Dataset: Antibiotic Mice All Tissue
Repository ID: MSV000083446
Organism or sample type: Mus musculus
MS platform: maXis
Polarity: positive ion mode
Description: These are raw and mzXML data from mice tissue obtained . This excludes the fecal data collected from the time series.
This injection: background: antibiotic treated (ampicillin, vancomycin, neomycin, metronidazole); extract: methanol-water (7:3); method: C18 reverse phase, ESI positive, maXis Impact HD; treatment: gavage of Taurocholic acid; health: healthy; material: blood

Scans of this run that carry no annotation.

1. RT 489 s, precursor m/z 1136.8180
- LARGE: 749.5046 806.5614 807.5655 808.5846 809.5862 810.5866
- SMALL: 184.0690 808.4692 809.4789

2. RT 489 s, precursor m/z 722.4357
- LARGE: 184.0741 539.3752 663.3665
- SMALL: 86.0971 185.0776 540.3745 664.3706

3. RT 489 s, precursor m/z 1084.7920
- LARGE: 756.4913 756.5557 757.5420 758.5515
- SMALL: 146.9809 184.0740 228.1614 550.0524 697.4588 698.4873 753.5933 754.6254 756.4253 782.5544 782.5888

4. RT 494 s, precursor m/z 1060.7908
- LARGE: 697.4761 756.5515 757.5534
- SMALL: 758.5585

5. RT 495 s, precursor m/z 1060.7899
- LARGE: 697.4752 756.5498 757.5531 758.5572
- SMALL: 146.9785 698.4738

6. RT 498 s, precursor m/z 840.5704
- LARGE: 184.0725 655.4900 656.4867 657.5031 658.5043 779.4796 780.4856 781.4952 782.5049 838.5510 840.5699
- SMALL: 185.0750 654.4739 777.4617

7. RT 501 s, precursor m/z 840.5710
- LARGE: 184.0731 655.4886 656.4863 657.5084 779.4853 780.4819 781.4993 838.5585 840.5722
- SMALL: 86.0950 185.0778 658.5117 782.5028

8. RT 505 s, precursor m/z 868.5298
- LARGE: 184.0731 185.0727 808.5787
- SMALL: 146.9776 155.1027 177.0869 186.0793 189.1219 247.1437 582.4067 603.4072 701.4793 807.4254 809.6194 868.5334

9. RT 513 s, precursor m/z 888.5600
- LARGE: 184.0734 185.0727 627.5311
- SMALL: 341.2951 628.5291 873.5203

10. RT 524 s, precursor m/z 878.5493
- LARGE: 184.0729 283.9999 305.9684 876.5768
- SMALL: 96.0870 161.0907 184.0303 229.1368 286.9992 341.3003 819.4764 823.5026 876.6281 878.5560

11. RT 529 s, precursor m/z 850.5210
- LARGE: 184.0719 667.4570 791.4520 792.4484 793.4615 850.5237
- SMALL: 185.0750 668.4506 669.4700

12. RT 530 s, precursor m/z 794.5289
- LARGE: 184.0728 611.4616 612.4692 613.4751 735.4578 736.4636 737.4656 794.5281
- SMALL: 146.9805 185.0734 614.4847 738.4757

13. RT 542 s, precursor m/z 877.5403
- LARGE: 184.0733 268.0041 283.9993
- SMALL: 185.0723 269.0106 284.9802 322.0151 325.0040 326.0059 577.5131 603.5156 673.6057 819.4719 873.5637

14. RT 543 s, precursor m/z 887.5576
- LARGE: 184.0730 341.3024 627.5411 628.5323
- SMALL: 162.0537 203.1821 240.0960 283.0146 283.9958 306.9964 342.2994 455.2873 589.4765 629.5437 630.3234

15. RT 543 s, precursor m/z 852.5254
- LARGE: 184.0746 185.0722 284.0003
- SMALL: 268.0029 285.0019 551.4995

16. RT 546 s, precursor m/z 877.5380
- LARGE: 184.0727 268.0024 283.9956 322.0091 577.5221
- SMALL: 82.1014 123.1242 284.9885 326.0062 475.3640 578.5186 579.5151 589.2578 603.5377 702.4357 817.4526

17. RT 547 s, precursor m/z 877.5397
- LARGE: 184.0737 185.0771 268.0013 284.0053 322.0145 325.0029
- SMALL: 104.0966 149.1399 248.0911 266.9957 268.9975 269.0177 277.2046 279.0001 279.1730 281.9917 286.0056 324.0249 465.2338 577.5051 578.5444 702.4398 842.5232 856.5963 875.5633

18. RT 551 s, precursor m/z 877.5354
- LARGE: 184.0730 268.0015 283.9995 284.9991 305.9759 322.0153 577.5168 875.5790
- SMALL: 185.0713 207.1144 269.0072 283.9379 310.0193 313.2759 324.9986 518.3207 525.2441 563.2713 578.2800 578.5292 579.5218 604.3151 702.4296 838.5253

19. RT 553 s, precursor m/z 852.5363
- LARGE: 184.0719 268.0002 283.9998
- SMALL: 185.0817 551.5047

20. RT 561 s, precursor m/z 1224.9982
- LARGE: 423.3214 424.3291 441.3320 823.6663 824.6602
- SMALL: 184.0731 360.0029 423.2198 760.5764 782.5704

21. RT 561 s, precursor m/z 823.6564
- LARGE: 184.0733 185.0750 423.3272
- SMALL: 184.0349 186.0776 424.3330 441.3379

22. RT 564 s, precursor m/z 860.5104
- LARGE: 184.0739 267.9962 283.9994
- SMALL: 108.0905 135.1139 185.0769 221.0569 263.1265 269.0077 322.0211 517.3640 577.5023 858.6070

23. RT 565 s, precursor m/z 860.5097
- LARGE: 184.0735 268.0085 283.9964
- SMALL: 93.0681 185.0773 305.9870 323.0191 577.5294 578.5251 844.4893 856.5734

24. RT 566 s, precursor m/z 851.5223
- LARGE: 184.0719 268.0026 269.0005 283.9965 284.9949 286.0051 322.0160 551.4907
- SMALL: 201.1345 252.9061 287.0176 323.0131 515.2914 552.4859 575.5042 599.5190 665.4454

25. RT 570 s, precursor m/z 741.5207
- LARGE: 184.0742 185.0735 313.2664 599.5018 600.5239
- SMALL: 89.1190 97.0693 146.9819 211.0111 239.2329 282.0473 299.1446 601.5125

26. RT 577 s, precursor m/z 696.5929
- LARGE: 135.1181 147.1158 161.1311 175.1460 184.0713 293.2054 369.3522 370.3599
- SMALL: 95.0884 148.1231 149.1301 179.1734 189.1580 203.1745 215.1723 217.1898 219.2102 229.2022 233.2294 243.2070 257.2231 273.2615

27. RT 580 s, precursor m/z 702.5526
- LARGE: 184.0709 333.2041
- SMALL: 135.1155 334.2073 702.5572

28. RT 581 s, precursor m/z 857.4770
- LARGE: 184.0729 268.0007 283.9990 305.9800 306.9910
- SMALL: 185.0750 186.0753 207.9987 265.2541 270.0089 281.9820 284.9970 302.0054 322.0210 547.4365 564.2151 577.5229 602.2682 674.2647

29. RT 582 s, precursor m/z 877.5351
- LARGE: 184.0757 268.0039 269.0032 283.9976 284.9973 286.0034 322.0144 577.5220 578.5229
- SMALL: 265.9868 270.0126 281.9716 305.9884 325.0046 326.0125 363.1090 556.5245 564.2486 577.3714 578.2681 578.3799 599.5066

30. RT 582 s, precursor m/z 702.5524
- LARGE: 184.0743 333.2014 702.5470
- SMALL: 184.0220 185.0734 203.1771 205.1860 225.0440 299.0605 334.2010 335.2004 351.2149 355.0634 369.3350

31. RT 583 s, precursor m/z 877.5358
- LARGE: 104.1057 184.0704 266.0056 268.0040 283.9981 284.9994 322.0135 577.5222 578.5240
- SMALL: 95.0875 151.1184 262.9327 269.0113 281.9911 305.9832 325.0123 383.3273 511.1742 575.4986 577.3591 577.3944 577.4514 578.2545 603.5381 604.5414 860.5146

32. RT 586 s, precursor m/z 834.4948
- LARGE: 184.0734 207.9957 268.0003 283.9970 322.0125
- SMALL: 86.0956 146.9791 185.0739 262.9381 269.0061 284.9948 504.1917 551.4948 552.5259 649.5066

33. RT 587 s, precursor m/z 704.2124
- LARGE: 184.0739 223.0631 285.0059 299.0545 333.1986 334.2077 355.0692 356.0722 357.0634 359.0286 361.0260 702.5569
- SMALL: 93.0668 167.0527 224.0370 224.0680 225.0386 225.0565 228.9916 266.9989 281.0550 301.0464 335.2252 341.9991 360.0215 371.0975 429.0934 701.5470

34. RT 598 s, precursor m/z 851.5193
- LARGE: 184.0773 268.0062 283.9984 322.0101 551.5065 552.5082
- SMALL: 102.0954 185.0758 207.9966 223.0658 265.9763 266.0074 268.9875 269.0140 270.0210 283.2692 284.9890 288.0016 297.0951 305.9734 320.9990 356.0352 562.2592 577.5089 578.2579

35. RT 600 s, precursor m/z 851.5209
- LARGE: 184.0699 268.0030 283.9978 285.0011 322.0077 551.5036 552.4981
- SMALL: 240.0953 265.9828 266.9906 269.0021 281.9819 305.9718 323.0180 356.0679 384.3270 504.3344 525.2472 552.4263 559.1248 575.5283 577.5062 578.2413 579.2596 834.5034

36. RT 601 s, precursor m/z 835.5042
- LARGE: 146.9800 184.0725 239.2399 268.0021 283.9975 322.0163 551.5011 832.5875
- SMALL: 86.0959 125.0977 184.0137 240.2425 265.9778 281.9836 284.9923 313.2848 374.2737 553.4984 578.2667 603.4963 649.5087 650.4445 651.5236 773.5189 774.5006 833.5773

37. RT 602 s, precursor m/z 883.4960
- LARGE: 283.9955 305.9803 306.9778 578.5189 603.5377 883.4900
- SMALL: 102.0796 105.0700 109.1082 123.0789 182.0623 201.1692 253.1624 267.9519 267.9987 269.0062 283.0135 287.0052 307.9880 369.1767 369.3485 379.1717 575.5210 577.5141 627.5239

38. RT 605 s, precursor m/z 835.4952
- LARGE: 146.9808 184.0706 268.0046 283.9954 551.5087
- SMALL: 97.0700 207.9994 239.2358 269.0046 282.0009 284.9962 322.0164 552.5099

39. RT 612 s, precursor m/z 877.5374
- LARGE: 184.0692 268.0009 283.9980 285.0030 305.9788 322.0136 577.5114 578.5348
- SMALL: 152.0644 265.9840 269.0064 281.9965 285.9977 441.3368 478.3404 502.3136 530.2440 562.2720 575.5054 578.2693 586.2588 604.2536 606.2542 863.3552

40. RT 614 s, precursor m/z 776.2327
- LARGE: 167.0556 184.0724 223.0630 281.0532 285.0113 297.0795 299.0615 300.0593 355.0688 356.0682 357.0667 359.0278 360.0257 371.1014 372.0996 373.0796 429.0887
- SMALL: 224.0653 225.0413 286.0085 301.0591 341.0148 361.0287 415.0328 430.0920 431.0852 445.1236 503.1100

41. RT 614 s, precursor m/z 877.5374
- LARGE: 184.0742 268.0031 283.9973 322.0114 577.5115 578.5381
- SMALL: 268.9968 281.9860 284.9917 285.0385 305.9757 325.0158 426.2638 506.2311 532.2453 550.2802 562.2468 562.2795 575.5069 578.2435 579.5157 860.4919 861.5089

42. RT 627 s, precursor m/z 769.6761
- LARGE: 184.0733 493.3890
- SMALL: 149.1154 165.1586 183.9950 185.0736 203.1930 213.1297 228.9983 267.0905 307.2617 467.3709 578.5092 625.5209

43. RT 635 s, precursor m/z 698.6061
- LARGE: 135.1157 147.1142 161.1317 175.1468 257.2294 264.2668 282.2781 369.3491 370.3504
- SMALL: 81.0678 93.0686 95.0835 107.0864 109.1037 123.1123 149.1306 162.1353 163.1518 235.2346 245.2321 252.2677 259.2373 262.2593 265.2709 273.2528 333.1960 502.4899 520.5131

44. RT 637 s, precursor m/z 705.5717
- LARGE: 265.2719 335.2150 703.5554
- SMALL: 135.1181 253.2625 264.2701 283.2837 336.2145 370.3472 646.4359 703.4324

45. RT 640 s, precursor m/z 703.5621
- LARGE: 184.0712 264.2679 335.2177 703.5627
- SMALL: 135.1191 223.0633 252.2686 265.2769 267.2798 282.2784 285.0079 299.0606 319.2259 333.2079 334.2062 336.2197 355.0741 370.3549 371.3598 701.5636

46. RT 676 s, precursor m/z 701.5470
- LARGE: 333.2021 334.2030 701.5449
- SMALL: 109.0992 160.9053 161.1397 165.1486 184.0709 194.9986 243.2136 293.2291 320.2340 333.1571 335.2109 355.0685 369.3436 370.3623 671.7422

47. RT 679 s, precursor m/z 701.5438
- LARGE: 333.2040 334.2075 701.5526
- SMALL: 184.0727 229.1886 331.1869 333.1510 334.1734 370.3528

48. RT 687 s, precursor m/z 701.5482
- LARGE: 333.2017 334.2063 701.5420

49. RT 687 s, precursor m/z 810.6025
- LARGE: 184.0716 185.0749 808.5869
- SMALL: 142.0864 146.9819 625.5023 626.5322 810.5953

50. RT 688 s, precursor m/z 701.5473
- LARGE: 333.2035 334.2095 701.5472

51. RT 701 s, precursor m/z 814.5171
- LARGE: 146.9815 184.0725 264.2666
- SMALL: 185.0772 221.2238 256.8204 265.2668 697.4694 756.5524 757.5508 793.6883 811.6041
